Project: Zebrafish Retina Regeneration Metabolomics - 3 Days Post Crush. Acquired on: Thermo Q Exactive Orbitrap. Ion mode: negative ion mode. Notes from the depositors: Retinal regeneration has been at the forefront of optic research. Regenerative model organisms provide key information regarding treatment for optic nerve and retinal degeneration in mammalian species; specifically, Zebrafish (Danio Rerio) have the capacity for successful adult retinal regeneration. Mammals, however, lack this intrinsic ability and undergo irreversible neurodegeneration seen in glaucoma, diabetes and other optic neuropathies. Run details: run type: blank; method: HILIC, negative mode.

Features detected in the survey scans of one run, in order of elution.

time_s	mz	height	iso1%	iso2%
665	289.909	3.2e4	-	-
665	88.003	2.4e4	-	-
665	207.114	2.1e4	-	-
666	134.024	3.0e4	-	-
666	143.034	2.8e4	-	-
666	136.862	2.5e4	-	-
666	550.841	2.5e4	-	-
666	217.992	2.3e4	-	-
667	141.020	7.5e4	-	-
667	166.993	2.6e4	-	-
667	86.024	2.1e4	-	-
669	141.019	8.4e4	-	-
670	468.838	2.7e4	-	-
670	269.213	2.4e4	-	-
670	295.921	2.1e4	-	-
671	124.003	3.5e4	-	-
671	166.050	2.8e4	-	-
671	236.999	2.7e4	-	-
671	234.983	1.6e4	-	-
672	116.926	1.5e5	-	-
672	353.944	1.3e5	-	-
673	268.943	4.7e4	-	-
673	336.911	3.6e4	-	-
675	332.851	2.7e4	-	-
675	232.870	2.2e4	-	-
675	113.035	1.9e4	-	-
676	527.448	4.6e4	-	-
676	448.826	4.5e4	-	-
676	389.857	3.1e4	-	-
676	336.952	2.5e4	-	-
677	159.893	2.6e4	-	-
677	143.034	2.6e4	-	-
677	449.824	2.6e4	-	-
678	99.925	1.5e5	-	-
678	151.061	2.0e4	-	-
679	428.785	3.0e4	-	-
679	594.843	2.3e4	-	-
680	369.872	5.9e4	-	-
680	366.822	4.5e4	-	-
680	334.874	4.1e4	-	-
680	446.849	4.0e4	-	-
680	346.879	3.6e4	-	-
681	474.855	6.5e4	-	-
681	116.914	3.9e4	-	-
681	314.983	3.3e4	-	-
681	214.968	1.9e4	-	-
682	349.864	1.3e5	-	-
682	426.789	5.1e4	-	-
682	232.931	2.4e4	-	-
682	526.803	2.3e4	-	-
683	348.866	9.4e4	-	-
683	474.909	3.6e4	-	-
683	372.874	3.3e4	-	-
683	181.991	2.0e4	-	-
684	99.925	2.1e5	-	-
684	428.839	8.5e4	45	-
684	194.910	3.7e4	-	-
684	176.895	2.9e4	-	-
684	193.911	2.3e4	-	-
684	92.024	2.3e4	-	-
684	228.205	2.2e4	-	-
685	196.902	2.0e5	-	-
685	196.904	1.3e5	-	-
685	196.910	9.5e4	-	-
685	414.888	7.4e4	-	-
685	534.822	3.8e4	-	-
685	254.882	3.8e4	-	-
685	155.004	3.8e4	-	-
685	141.020	3.5e4	-	-
685	74.032	2.6e4	-	-
685	586.770	2.5e4	-	-
686	368.872	2.1e5	-	-
686	351.861	1.3e5	-	-
686	427.842	6.7e4	-	-
686	654.810	4.6e4	-	-
686	274.888	3.1e4	-	-
686	232.869	2.5e4	-	-
687	315.928	1.0e5	-	-
687	291.894	8.2e4	-	-
687	316.925	5.2e4	-	-
687	495.829	4.4e4	-	-
687	426.844	4.0e4	-	-
687	353.858	3.2e4	-	-
687	310.912	2.8e4	-	-
687	504.767	2.1e4	-	-
688	448.847	6.5e4	-	-
688	300.913	4.7e4	-	-
688	323.962	3.1e4	-	-
688	295.192	2.5e4	-	-
689	508.814	5.4e4	-	-
689	275.881	3.8e4	-	-
689	239.836	3.5e4	-	-
691	372.866	1.7e5	-	-
691	471.828	4.5e4	-	-
691	399.890	3.2e4	-	-
692	274.881	1.7e5	-	-
692	430.836	1.1e5	34	-
692	320.839	5.4e4	-	-
692	314.874	4.5e4	-	-
692	146.053	4.0e4	-	-
